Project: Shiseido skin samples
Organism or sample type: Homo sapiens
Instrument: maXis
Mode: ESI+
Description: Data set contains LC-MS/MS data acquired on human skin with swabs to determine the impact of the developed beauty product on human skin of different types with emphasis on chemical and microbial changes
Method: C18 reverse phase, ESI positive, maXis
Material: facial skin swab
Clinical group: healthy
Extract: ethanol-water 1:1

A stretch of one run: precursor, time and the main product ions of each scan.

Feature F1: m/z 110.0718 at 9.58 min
110.0724:100
109.0785:20
110.1334:7
110.0943:6

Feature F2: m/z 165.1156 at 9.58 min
112.1046:100
105.0698:45
124.0873:36
148.0839:16
107.9663:9

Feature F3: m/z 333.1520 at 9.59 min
331.2083:100
200.9283:37
327.7675:22
331.1381:13
230.7914:7

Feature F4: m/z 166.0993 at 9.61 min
124.0867:100
125.0889:41
107.0618:39
125.0698:35
109.0709:34
97.0714:30
149.0785:30

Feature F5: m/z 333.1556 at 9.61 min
333.1506:100
331.2127:74
331.1329:22
331.1787:18
240.2878:6

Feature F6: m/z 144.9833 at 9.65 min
121.9668:100
144.9856:53
131.9618:15
103.9541:8
133.9581:4
123.9825:4
122.8349:3
122.9434:2
122.1278:1

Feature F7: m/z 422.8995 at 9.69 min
240.9165:100
222.9064:59
308.9002:35
216.9158:31
330.8861:27
286.9089:27
80.9421:26
285.1084:26
372.9995:26
218.1052:24

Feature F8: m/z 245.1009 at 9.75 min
245.1044:100
90.9717:30
107.9672:27
226.9485:16
195.0284:14

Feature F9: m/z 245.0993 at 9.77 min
245.0984:100
90.9766:20
158.9659:19
227.1258:18
151.0984:14
221.9764:11

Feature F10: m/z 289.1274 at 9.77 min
287.0929:100
242.9252:74
154.9922:69
153.0605:59
220.9346:58
184.8790:55
231.0658:41
241.9300:37

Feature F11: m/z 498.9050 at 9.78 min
158.9641:100
226.9479:90
294.8099:32
300.8863:28
322.8743:26
244.2307:25
365.2554:25
294.9428:21
306.1151:20
301.0714:20

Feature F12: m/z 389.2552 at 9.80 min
389.2509:100
344.8804:20
387.2533:20
80.9480:18
387.2948:12
92.9828:12
184.8843:12
369.8746:11
322.9659:11
320.8642:7

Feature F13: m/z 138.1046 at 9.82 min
138.1011:100
102.9818:22
80.9478:18

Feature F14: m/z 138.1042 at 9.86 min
138.1033:100
137.1094:70
138.1286:31

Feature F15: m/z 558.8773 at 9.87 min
280.9068:100
344.8605:92
300.8875:91
425.2148:90
360.8418:76
243.0635:73
382.8589:63
348.8993:58
444.9101:58
468.8382:57

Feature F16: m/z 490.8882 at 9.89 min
308.9041:100
222.9073:83
489.2928:47
400.8332:37
244.8912:37
240.9137:33
416.8812:32
364.8259:31
275.0424:26
312.8795:26

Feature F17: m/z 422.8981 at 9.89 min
240.9204:100
222.9141:50
224.9047:42
330.8906:39
308.9057:39
216.9204:38
342.8444:35
420.3831:31
348.8861:27
241.9201:26

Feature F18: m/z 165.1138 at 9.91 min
165.1098:100
124.0896:20
148.0899:13
149.9943:5
124.1640:3

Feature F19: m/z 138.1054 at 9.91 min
138.1021:100
97.0762:48

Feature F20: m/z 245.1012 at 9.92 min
245.1034:100
107.9681:65
124.1026:39
124.0843:25
164.0962:21
204.1207:16
148.0908:13
158.0180:9

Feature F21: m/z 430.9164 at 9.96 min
332.7755:100
224.8568:89
412.8636:89
246.8559:87
384.8709:79
359.7587:75
312.8035:70
407.8404:69
344.8240:66
226.9478:62

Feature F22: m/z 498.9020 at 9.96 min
463.4682:100
472.4767:91
448.8433:86
470.4862:83
402.8732:77
439.4691:77
361.8047:74
436.4815:74
450.8063:73
424.8159:70

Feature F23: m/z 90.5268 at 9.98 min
88.0238:100
79.0191:61
88.0624:9
87.9811:5
88.1168:3
88.1018:3

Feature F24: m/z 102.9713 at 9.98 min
84.9603:100
102.9705:25
88.0238:23
97.0291:23
79.0188:10
100.0317:6
84.9821:5
90.0205:4
85.9649:4
91.0276:4

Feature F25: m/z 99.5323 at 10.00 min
88.0238:100
97.0293:56
79.0182:33
87.0054:5
96.0096:4
91.0248:3
97.9928:3
88.0015:3
98.0298:3
89.0197:3

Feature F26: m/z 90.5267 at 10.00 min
88.0240:100
79.0184:76
81.0158:5
87.0028:5

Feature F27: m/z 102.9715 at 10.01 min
84.9606:100
88.0234:40
97.0282:33
102.9711:32
79.0191:21
90.0209:5
100.0542:4
85.9834:3
